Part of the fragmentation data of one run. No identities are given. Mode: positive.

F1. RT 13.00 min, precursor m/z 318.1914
strong (>30%): 97.065 99.044 115.075 157.086
medium (5-30%): 95.085 101.060 109.065 113.060 123.080 137.096 141.091 145.050 169.086 318.188

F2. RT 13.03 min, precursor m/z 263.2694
strong (>30%): 132.139
medium (5-30%): 104.992
weak (<5%): 245.153

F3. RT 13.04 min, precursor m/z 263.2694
strong (>30%): 132.138
medium (5-30%): 245.186

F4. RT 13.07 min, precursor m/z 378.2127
strong (>30%): 97.132 99.080 113.120 115.069 123.073 157.087 360.154 361.263
medium (5-30%): 111.035 141.166 195.161 248.144 318.088 343.236

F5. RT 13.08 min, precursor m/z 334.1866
strong (>30%): 101.068 316.242 317.201
medium (5-30%): 99.113 109.055 111.104 113.113 115.128 149.164 157.097 169.148 171.139 215.179 299.264

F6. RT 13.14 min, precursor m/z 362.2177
strong (>30%): 344.323 345.192
medium (5-30%): 97.093 99.061 101.073 111.146 113.109 141.109 156.992 181.064 243.257 302.328 320.293 327.224

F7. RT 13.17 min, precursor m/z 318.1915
strong (>30%): 157.029 301.133
medium (5-30%): 95.117 97.079 99.050 109.067 115.145 169.163 243.112 283.123 300.296
weak (<5%): 101.094 125.142 183.153

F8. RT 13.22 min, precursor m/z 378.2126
strong (>30%): 97.112 99.083 115.110 157.106 248.190 360.327 361.206
medium (5-30%): 111.105 113.045 123.145 141.028 231.274 317.974 343.175

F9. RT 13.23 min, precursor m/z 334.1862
strong (>30%): 157.079 316.295 317.261
medium (5-30%): 99.139 113.106 115.103 149.152 167.135 169.161 171.128 203.203 215.252 274.272 299.216

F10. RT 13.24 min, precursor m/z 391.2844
strong (>30%): 113.133 149.021 150.066 280.140 374.267 375.164 391.290
medium (5-30%): 114.107 157.061 167.003 261.184 262.120 279.126 357.033

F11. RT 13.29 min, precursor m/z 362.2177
strong (>30%): 344.312 345.204
medium (5-30%): 95.082 99.130 101.113 113.129 115.099 123.147 157.043 243.292 302.185 327.238 343.390
weak (<5%): 141.117

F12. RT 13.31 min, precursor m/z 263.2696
strong (>30%): 132.139
medium (5-30%): 104.992 245.154

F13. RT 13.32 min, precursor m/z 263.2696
strong (>30%): 132.139
medium (5-30%): 245.165

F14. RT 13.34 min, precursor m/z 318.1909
strong (>30%): 157.042 301.187
medium (5-30%): 97.105 99.075 101.084 109.059 115.041 169.192 243.061 283.232 300.356
weak (<5%): 113.095 125.068 127.051

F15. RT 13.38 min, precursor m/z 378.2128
strong (>30%): 97.087 99.102 113.130 115.135 157.039 318.226 360.302 361.189
medium (5-30%): 111.105 123.071 141.025 248.165 342.273 343.240

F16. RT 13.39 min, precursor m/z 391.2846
strong (>30%): 113.143 149.037 150.042 279.138 280.196 374.301 375.213
medium (5-30%): 157.180 167.089 168.062 262.153 332.377 357.182 373.380

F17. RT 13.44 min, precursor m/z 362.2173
strong (>30%): 344.345 345.206
medium (5-30%): 97.021 99.042 111.118 115.093 123.061 132.176 157.122 181.158 302.080 327.232 343.325
weak (<5%): 153.175

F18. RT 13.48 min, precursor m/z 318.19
strong (>30%): 157.032 301.160
medium (5-30%): 97.083 98.999 101.016 109.136 111.057 113.010 115.034 127.018 169.046 183.119 243.227 283.106

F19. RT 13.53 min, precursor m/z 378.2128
strong (>30%): 97.053 99.022 360.242 361.164
medium (5-30%): 101.094 111.143 113.133 115.134 123.094 141.156 157.069 248.182 318.336 343.213

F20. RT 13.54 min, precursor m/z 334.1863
strong (>30%): 97.070 171.174 316.160 317.116
medium (5-30%): 101.134 109.011 113.022 115.064 123.122 149.087 167.122 169.090 215.182 299.159

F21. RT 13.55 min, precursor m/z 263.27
strong (>30%): 132.138
medium (5-30%): 104.992 245.154

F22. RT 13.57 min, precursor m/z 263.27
strong (>30%): 132.103
medium (5-30%): 245.158

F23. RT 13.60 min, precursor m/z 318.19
strong (>30%): 157.049 301.167
medium (5-30%): 97.067 99.050 101.083 113.008 115.069 127.149 141.154 169.078 183.058 243.151 283.047
weak (<5%): 95.072

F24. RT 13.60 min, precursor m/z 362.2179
strong (>30%): 97.065 99.044 101.060 113.060 115.075 123.081 132.138
medium (5-30%): 95.085 111.080 133.142 141.091 157.085 243.159 319.836

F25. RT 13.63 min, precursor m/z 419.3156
strong (>30%): 149.024 360.840
weak (<5%): 167.035 359.156 401.298

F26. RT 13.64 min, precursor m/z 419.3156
strong (>30%): 127.088 275.097 293.123 401.301
medium (5-30%): 71.100 85.097 149.090 261.112 289.142 359.157 361.188 373.305 383.172 402.272

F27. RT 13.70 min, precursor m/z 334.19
strong (>30%): 316.178 317.216
medium (5-30%): 99.068 101.125 111.107 113.065 115.071 149.089 167.087 169.129 171.183 215.070 274.152 299.257

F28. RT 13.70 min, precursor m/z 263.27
strong (>30%): 132.139
medium (5-30%): 104.992 245.154

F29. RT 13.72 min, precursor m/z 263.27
strong (>30%): 132.106
medium (5-30%): 245.200

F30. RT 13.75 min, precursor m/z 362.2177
strong (>30%): 344.235 345.195
medium (5-30%): 99.073 101.024 111.136 113.112 123.062 157.121 232.219 243.298 260.108 302.171 318.080 327.182

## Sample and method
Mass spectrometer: LTQ Velos ETD
This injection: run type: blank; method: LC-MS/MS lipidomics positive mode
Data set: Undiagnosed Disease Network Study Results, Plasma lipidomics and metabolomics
